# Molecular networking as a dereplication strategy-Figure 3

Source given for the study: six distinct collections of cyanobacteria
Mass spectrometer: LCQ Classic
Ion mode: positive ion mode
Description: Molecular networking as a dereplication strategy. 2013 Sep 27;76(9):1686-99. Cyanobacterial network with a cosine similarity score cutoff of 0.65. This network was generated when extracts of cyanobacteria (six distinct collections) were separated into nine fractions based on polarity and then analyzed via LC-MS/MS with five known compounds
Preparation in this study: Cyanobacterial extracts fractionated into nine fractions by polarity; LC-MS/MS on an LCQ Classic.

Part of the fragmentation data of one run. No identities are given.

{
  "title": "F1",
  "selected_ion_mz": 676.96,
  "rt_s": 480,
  "data": [[197.76, 83], [214.73, 135], [238.88, 43], [385.77, 164], [402.87, 609], [421.67, 65], [426.72, 59], [434.82, 100], [438.84, 568], [452.80, 146], [462.79, 165], [583.93, 41], [619.27, 81], [619.97, 69], [622.95, 116], [640.90, 999], [658.83, 163]]
}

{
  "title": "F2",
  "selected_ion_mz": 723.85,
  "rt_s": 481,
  "data": [[499.98, 54], [635.37, 44], [676.95, 116], [677.93, 999], [678.88, 740], [704.19, 98], [706.13, 62]]
}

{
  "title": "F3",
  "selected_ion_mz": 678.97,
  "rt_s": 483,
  "data": [[197.90, 123], [214.86, 140], [238.80, 70], [385.80, 74], [387.83, 130], [402.89, 408], [403.94, 87], [404.90, 307], [423.90, 110], [434.94, 88], [436.73, 71], [438.86, 111], [439.77, 178], [440.80, 642], [452.90, 102], [462.75, 42], [463.78, 43], [464.78, 121], [584.82, 44], [613.03, 42], [620.91, 44], [621.89, 137], [624.80, 87], [640.91, 800], [641.95, 306], [642.90, 999], [660.90, 147]]
}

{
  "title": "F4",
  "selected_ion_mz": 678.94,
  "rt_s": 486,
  "data": [[197.89, 109], [214.76, 61], [238.84, 61], [385.78, 86], [387.73, 59], [402.88, 365], [403.81, 175], [404.80, 253], [434.80, 131], [436.95, 64], [439.03, 116], [439.91, 109], [440.83, 657], [452.90, 63], [464.77, 117], [624.93, 95], [640.90, 387], [641.92, 422], [642.94, 999], [660.33, 135], [661.04, 97]]
}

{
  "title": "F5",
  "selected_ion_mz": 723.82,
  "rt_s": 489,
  "data": [[293.01, 166], [457.13, 69], [505.22, 161], [540.11, 80], [568.38, 394], [590.69, 64], [608.05, 50], [609.35, 89], [640.83, 158], [643.09, 116], [662.63, 78], [672.95, 55], [673.71, 50], [677.65, 887], [678.68, 999], [688.12, 44], [696.17, 122], [705.94, 233], [724.03, 78]]
}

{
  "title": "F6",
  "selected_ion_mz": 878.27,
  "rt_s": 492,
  "data": [[609.04, 116], [676.26, 70], [724.07, 129], [775.27, 999], [776.31, 46], [830.28, 956], [831.31, 174], [832.34, 143], [878.24, 81]]
}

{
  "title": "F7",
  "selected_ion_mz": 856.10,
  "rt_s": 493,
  "data": [[329.07, 73], [356.96, 217], [404.91, 667], [452.17, 999], [483.87, 341], [484.84, 48], [513.70, 72], [518.93, 53], [531.94, 564], [537.10, 314], [570.88, 49], [587.08, 90], [644.19, 161], [662.83, 45], [711.03, 80], [727.01, 104], [729.19, 49], [735.89, 69], [740.48, 57], [745.24, 63], [748.30, 53], [753.08, 55], [782.14, 53], [791.20, 51], [794.39, 122], [804.05, 54], [838.20, 453]]
}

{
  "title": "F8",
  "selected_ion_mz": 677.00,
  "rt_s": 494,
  "data": [[220.79, 51], [238.81, 66], [317.19, 65], [385.77, 79], [402.81, 273], [426.01, 133], [434.85, 59], [438.85, 295], [452.75, 89], [462.67, 47], [561.00, 211], [574.88, 52], [619.94, 115], [622.83, 122], [630.76, 50], [632.32, 54], [632.98, 950], [640.94, 581], [677.22, 999]]
}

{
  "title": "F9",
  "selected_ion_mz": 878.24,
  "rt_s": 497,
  "data": [[609.07, 197], [610.13, 41], [676.18, 70], [724.19, 191], [775.30, 999], [830.30, 939], [831.35, 254], [832.31, 122], [878.27, 52]]
}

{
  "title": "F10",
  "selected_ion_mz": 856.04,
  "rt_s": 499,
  "data": [[283.96, 77], [324.90, 166], [356.93, 349], [396.99, 76], [404.84, 949], [405.67, 43], [452.05, 765], [460.12, 161], [460.94, 67], [483.88, 303], [531.91, 999], [537.01, 643], [551.89, 139], [593.20, 149], [596.12, 55], [628.22, 49], [644.20, 76], [702.05, 65], [711.40, 205], [736.19, 46], [737.35, 80], [771.14, 233], [794.36, 88], [797.65, 132], [810.03, 55], [822.35, 158], [828.06, 257], [838.23, 627]]
}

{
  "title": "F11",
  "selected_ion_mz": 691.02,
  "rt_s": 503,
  "data": [[197.80, 85], [210.82, 169], [214.84, 155], [237.88, 59], [238.76, 126], [399.67, 44], [416.85, 397], [434.80, 116], [435.80, 76], [440.91, 106], [448.80, 184], [452.77, 999], [476.80, 408], [577.68, 54], [615.73, 47], [633.79, 228], [654.87, 919], [672.84, 204]]
}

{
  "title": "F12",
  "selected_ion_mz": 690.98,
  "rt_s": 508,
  "data": [[210.77, 147], [214.77, 224], [238.68, 126], [390.82, 55], [395.15, 51], [412.84, 42], [416.85, 420], [434.88, 233], [435.70, 58], [440.63, 95], [448.79, 213], [452.79, 960], [476.70, 488], [597.98, 46], [633.77, 153], [636.87, 97], [654.90, 999], [672.86, 178]]
}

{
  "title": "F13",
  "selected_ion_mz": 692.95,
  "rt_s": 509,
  "data": [[197.55, 53], [210.81, 115], [214.82, 277], [238.86, 100], [239.80, 57], [416.83, 305], [417.87, 115], [418.90, 188], [434.82, 162], [440.78, 96], [441.92, 89], [442.82, 130], [449.85, 76], [450.82, 183], [452.84, 364], [453.85, 253], [454.80, 703], [476.77, 124], [477.83, 241], [478.78, 387], [634.82, 199], [635.79, 308], [637.02, 79], [654.87, 379], [655.90, 347], [656.94, 999], [673.83, 161], [674.94, 292]]
}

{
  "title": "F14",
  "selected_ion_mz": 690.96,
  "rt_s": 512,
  "data": [[197.84, 45], [210.79, 104], [214.76, 159], [238.71, 160], [416.88, 537], [434.85, 206], [435.78, 46], [440.79, 180], [448.87, 237], [452.79, 999], [476.76, 464], [633.91, 216], [637.01, 169], [654.90, 970], [662.90, 108], [672.87, 203]]
}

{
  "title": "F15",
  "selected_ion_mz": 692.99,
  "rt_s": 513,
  "data": [[197.71, 97], [210.82, 101], [214.77, 267], [238.69, 222], [416.87, 244], [418.80, 340], [434.94, 127], [435.94, 79], [436.94, 52], [437.84, 86], [440.87, 57], [442.80, 206], [450.85, 242], [452.87, 573], [453.87, 336], [454.83, 596], [476.86, 50], [477.73, 151], [478.81, 574], [634.80, 62], [635.88, 204], [636.91, 70], [638.99, 85], [654.94, 554], [655.92, 288], [656.92, 999], [673.71, 50], [674.80, 151]]
}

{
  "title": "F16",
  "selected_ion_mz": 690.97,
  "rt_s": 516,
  "data": [[197.82, 47], [210.85, 129], [214.76, 152], [238.72, 179], [399.87, 75], [412.94, 73], [416.86, 378], [434.80, 230], [435.89, 54], [440.83, 181], [448.82, 184], [452.84, 853], [476.75, 400], [633.79, 185], [636.79, 116], [654.90, 999], [672.92, 180]]
}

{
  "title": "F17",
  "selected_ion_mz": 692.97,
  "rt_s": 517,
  "data": [[197.86, 76], [210.80, 115], [214.91, 267], [238.70, 151], [416.87, 285], [417.91, 49], [418.86, 364], [434.79, 163], [435.90, 53], [436.96, 119], [437.86, 57], [440.93, 134], [442.83, 129], [450.79, 151], [452.74, 412], [453.84, 162], [454.82, 676], [476.89, 69], [477.76, 162], [478.73, 527], [634.94, 129], [635.84, 116], [638.96, 63], [654.85, 454], [655.82, 245], [656.91, 999], [673.96, 65], [674.84, 225]]
}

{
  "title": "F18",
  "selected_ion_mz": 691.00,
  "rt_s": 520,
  "data": [[197.85, 86], [210.85, 87], [214.82, 151], [238.68, 130], [416.89, 372], [434.95, 221], [440.78, 230], [448.75, 135], [452.80, 901], [476.72, 285], [615.69, 50], [633.83, 190], [636.81, 61], [654.92, 999], [672.92, 283]]
}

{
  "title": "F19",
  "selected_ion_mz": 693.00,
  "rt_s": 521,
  "data": [[197.84, 81], [210.85, 135], [214.74, 202], [238.80, 99], [333.70, 62], [416.88, 166], [417.95, 96], [418.95, 82], [434.79, 198], [437.77, 67], [440.82, 136], [441.80, 49], [442.73, 85], [450.93, 156], [452.87, 521], [453.98, 178], [454.85, 598], [476.78, 71], [477.89, 93], [478.79, 275], [634.82, 94], [635.86, 155], [636.94, 64], [654.90, 443], [656.14, 367], [656.98, 999], [664.72, 69], [674.91, 189]]
}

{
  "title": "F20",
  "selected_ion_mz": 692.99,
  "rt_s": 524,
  "data": [[210.88, 56], [214.79, 117], [238.74, 90], [399.93, 43], [416.81, 166], [417.83, 88], [418.83, 154], [434.93, 56], [435.71, 43], [440.77, 75], [442.90, 50], [450.91, 84], [452.88, 242], [453.91, 118], [454.86, 393], [476.81, 52], [477.87, 65], [478.72, 198], [635.87, 112], [636.80, 50], [638.90, 48], [654.87, 216], [655.90, 202], [656.93, 999], [674.23, 75], [674.93, 79]]
}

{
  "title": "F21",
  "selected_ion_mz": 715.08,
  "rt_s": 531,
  "data": [[677.13, 370], [678.15, 176], [679.04, 999]]
}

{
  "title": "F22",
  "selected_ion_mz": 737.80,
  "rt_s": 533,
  "data": [[415.86, 46], [691.16, 250], [691.93, 999], [692.91, 368], [699.01, 53]]
}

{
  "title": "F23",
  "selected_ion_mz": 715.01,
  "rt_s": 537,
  "data": [[677.11, 372], [678.07, 381], [679.03, 999]]
}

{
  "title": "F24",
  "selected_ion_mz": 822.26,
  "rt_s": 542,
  "data": [[579.01, 999], [580.10, 193], [668.02, 489], [669.13, 317], [822.16, 536]]
}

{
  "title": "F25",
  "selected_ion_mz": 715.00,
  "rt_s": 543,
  "data": [[677.06, 576], [678.10, 527], [679.04, 999]]
}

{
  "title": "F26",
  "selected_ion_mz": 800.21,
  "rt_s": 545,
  "data": [[371.05, 102], [424.00, 52], [429.95, 88], [441.97, 187], [455.87, 341], [494.90, 75], [556.97, 501], [570.87, 56], [595.55, 57], [692.89, 119], [772.16, 47], [782.16, 999]]
}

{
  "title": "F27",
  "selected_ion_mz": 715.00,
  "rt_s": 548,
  "data": [[677.06, 603], [678.07, 455], [679.04, 999]]
}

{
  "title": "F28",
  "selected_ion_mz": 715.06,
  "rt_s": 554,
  "data": [[676.99, 579], [678.12, 391], [679.02, 999]]
}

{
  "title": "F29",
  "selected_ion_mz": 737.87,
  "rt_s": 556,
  "data": [[418.74, 73], [498.55, 126], [636.86, 50], [652.48, 73], [654.88, 177], [657.01, 81], [657.65, 47], [669.21, 40], [679.96, 49], [691.90, 372], [692.98, 999], [700.90, 44], [720.15, 83]]
}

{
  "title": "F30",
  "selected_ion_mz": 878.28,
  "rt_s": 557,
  "data": [[483.74, 110], [593.12, 999], [594.01, 110], [609.96, 89], [724.15, 225], [724.87, 56], [747.30, 53], [749.01, 40], [759.01, 63], [775.29, 227], [806.06, 64], [807.15, 105], [830.45, 105], [831.46, 106], [832.56, 65], [834.00, 62], [834.61, 83], [859.96, 50], [878.27, 501]]
}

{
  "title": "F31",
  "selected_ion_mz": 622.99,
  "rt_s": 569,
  "data": [[197.90, 437], [210.79, 605], [213.54, 70], [214.80, 966], [227.06, 156], [229.20, 69], [238.71, 352], [255.72, 47], [323.05, 130], [380.80, 56], [384.77, 487], [408.74, 999], [434.89, 417], [452.92, 989], [471.01, 108], [564.94, 86], [566.12, 199], [604.90, 237]]
}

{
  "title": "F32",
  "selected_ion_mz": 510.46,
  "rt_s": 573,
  "data": [[285.24, 999], [292.87, 45], [302.50, 62], [303.77, 53], [304.72, 121], [305.55, 844], [306.41, 70], [315.49, 67], [333.39, 80], [368.09, 96], [374.68, 51], [383.15, 93], [429.25, 679], [430.12, 94], [472.91, 45]]
}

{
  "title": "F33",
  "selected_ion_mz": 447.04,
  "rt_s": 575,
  "data": [[148.92, 45], [154.84, 130], [192.81, 64], [210.82, 160], [311.02, 999]]
}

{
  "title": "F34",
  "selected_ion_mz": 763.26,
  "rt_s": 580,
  "data": [[311.11, 275], [375.04, 87], [450.07, 135], [495.34, 71], [517.84, 999], [521.22, 124], [544.92, 160], [645.82, 142], [658.15, 76], [662.22, 76], [698.76, 309], [700.22, 228], [720.16, 233], [763.15, 590]]
}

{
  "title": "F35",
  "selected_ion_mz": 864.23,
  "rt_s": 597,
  "data": [[579.19, 44], [595.03, 806], [596.13, 270], [692.20, 57], [709.44, 83], [710.22, 993], [711.17, 368], [749.06, 84], [761.25, 576], [762.27, 43], [816.15, 242], [817.29, 135], [818.31, 131], [819.17, 58], [846.22, 408], [847.31, 100], [864.28, 999]]
}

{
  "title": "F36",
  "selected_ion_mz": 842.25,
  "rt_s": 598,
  "data": [[382.93, 999], [452.14, 50], [453.84, 288], [459.89, 172], [484.14, 200], [494.83, 137], [513.18, 56], [517.97, 234], [528.84, 48], [554.89, 816], [557.06, 48], [597.98, 71], [603.23, 81], [628.14, 62], [641.30, 57], [723.29, 113], [736.40, 100], [738.94, 61], [794.00, 103], [795.48, 47], [798.23, 156], [804.80, 56], [806.00, 463], [808.96, 104], [812.18, 500], [823.62, 330], [824.23, 831], [832.90, 134]]
}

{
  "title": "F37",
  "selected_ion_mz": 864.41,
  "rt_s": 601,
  "data": [[500.05, 26], [549.28, 45], [595.07, 440], [596.05, 215], [661.93, 34], [692.09, 45], [694.20, 23], [710.14, 572], [711.17, 271], [749.13, 66], [761.25, 361], [762.20, 198], [816.35, 213], [817.31, 110], [819.40, 27], [835.28, 56], [846.26, 168], [847.25, 116], [864.24, 999]]
}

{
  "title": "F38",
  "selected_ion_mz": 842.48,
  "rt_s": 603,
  "data": [[269.82, 68], [382.98, 659], [390.68, 104], [443.90, 206], [452.11, 59], [484.23, 52], [511.26, 91], [517.91, 390], [544.48, 81], [554.84, 548], [556.86, 122], [579.74, 102], [627.87, 143], [650.25, 64], [654.08, 141], [655.33, 47], [688.24, 56], [703.76, 78], [709.08, 61], [723.20, 70], [740.83, 88], [780.58, 101], [798.32, 163], [806.25, 258], [812.11, 259], [814.31, 49], [824.13, 999], [842.29, 63]]
}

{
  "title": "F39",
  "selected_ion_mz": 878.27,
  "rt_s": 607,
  "data": [[593.04, 999], [594.06, 204], [724.13, 314], [725.15, 90], [747.14, 52], [834.13, 80], [878.21, 586]]
}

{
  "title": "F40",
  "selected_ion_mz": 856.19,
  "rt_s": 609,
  "data": [[330.81, 50], [358.81, 205], [412.96, 257], [443.91, 715], [494.73, 81], [498.05, 536], [513.03, 45], [569.98, 49], [571.04, 999], [580.15, 74], [597.91, 93], [644.10, 56], [706.99, 56], [725.05, 356], [729.14, 50], [753.18, 73], [809.87, 54], [838.17, 756]]
}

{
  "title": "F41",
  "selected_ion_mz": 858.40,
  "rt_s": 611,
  "data": [[317.63, 47], [344.88, 45], [413.18, 166], [414.10, 134], [443.21, 40], [444.01, 108], [444.85, 229], [446.20, 85], [468.68, 62], [481.13, 88], [497.56, 284], [498.19, 218], [499.09, 391], [514.50, 46], [571.01, 632], [571.97, 999], [572.93, 198], [581.07, 67], [599.10, 93], [726.11, 451], [727.30, 46], [730.71, 97], [754.32, 98], [839.17, 760], [840.13, 269]]
}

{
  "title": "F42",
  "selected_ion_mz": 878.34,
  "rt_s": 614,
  "data": [[537.01, 42], [593.08, 999], [594.09, 262], [724.12, 406], [725.05, 112], [747.15, 72], [878.25, 518]]
}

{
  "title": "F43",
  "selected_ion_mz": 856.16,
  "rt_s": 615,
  "data": [[344.00, 54], [359.02, 103], [413.05, 214], [443.96, 233], [495.13, 72], [498.01, 352], [571.01, 999], [598.02, 77], [626.16, 62], [706.88, 65], [725.12, 282], [753.02, 47], [838.14, 518]]
}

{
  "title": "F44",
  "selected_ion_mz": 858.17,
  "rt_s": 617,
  "data": [[285.75, 97], [286.49, 141], [330.41, 57], [359.87, 86], [401.38, 65], [413.00, 279], [413.95, 277], [443.82, 361], [444.96, 363], [445.99, 47], [476.94, 192], [495.79, 116], [497.96, 383], [499.05, 681], [544.31, 56], [548.33, 48], [571.10, 534], [572.03, 999], [573.02, 204], [599.15, 207], [627.03, 132], [726.03, 822], [727.20, 77], [753.07, 124], [754.01, 220], [813.48, 62], [839.03, 833], [840.19, 215]]
}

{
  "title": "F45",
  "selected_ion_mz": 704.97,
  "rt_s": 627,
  "data": [[214.87, 148], [224.81, 159], [252.68, 191], [376.18, 60], [399.77, 112], [416.85, 689], [435.80, 105], [448.89, 322], [452.19, 55], [452.82, 918], [462.81, 103], [466.80, 218], [490.67, 240], [647.80, 115], [650.96, 173], [668.90, 999], [686.92, 603]]
}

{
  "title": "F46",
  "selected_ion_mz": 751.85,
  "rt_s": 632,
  "data": [[704.79, 110], [705.83, 999], [706.92, 893], [733.03, 68]]
}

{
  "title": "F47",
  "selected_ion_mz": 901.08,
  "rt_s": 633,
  "data": [[404.85, 135], [451.95, 73], [531.92, 197], [855.99, 999]]
}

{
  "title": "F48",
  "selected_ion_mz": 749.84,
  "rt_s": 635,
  "data": [[631.11, 163], [703.07, 172], [704.87, 999], [710.62, 97], [712.01, 48], [712.92, 103], [714.15, 79], [729.72, 84], [731.25, 101]]
}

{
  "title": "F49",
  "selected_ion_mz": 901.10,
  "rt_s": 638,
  "data": [[404.76, 155], [452.08, 268], [483.86, 41], [531.91, 152], [855.99, 999]]
}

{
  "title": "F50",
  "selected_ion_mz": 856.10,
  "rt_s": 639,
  "data": [[356.75, 96], [376.56, 50], [386.94, 161], [404.80, 380], [451.39, 45], [452.17, 999], [468.03, 80], [484.11, 87], [531.92, 947], [537.01, 406], [568.94, 52], [570.00, 67], [587.00, 62], [626.04, 88], [652.54, 46], [711.01, 90], [713.23, 49], [715.02, 76], [724.67, 49], [742.96, 42], [753.18, 42], [758.50, 105], [789.25, 102], [809.13, 42], [812.39, 58], [822.24, 134], [828.30, 103], [838.06, 459]]
}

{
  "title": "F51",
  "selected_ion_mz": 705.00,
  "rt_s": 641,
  "data": [[224.85, 123], [226.85, 131], [252.56, 85], [390.73, 230], [394.87, 69], [399.71, 95], [416.86, 40], [436.07, 142], [448.86, 114], [452.46, 709], [453.12, 325], [454.64, 174], [462.97, 48], [466.84, 857], [490.79, 678], [588.49, 142], [601.29, 142], [612.08, 488], [632.91, 54], [647.60, 414], [650.90, 253], [668.36, 119], [669.02, 999], [687.02, 165], [704.84, 509]]
}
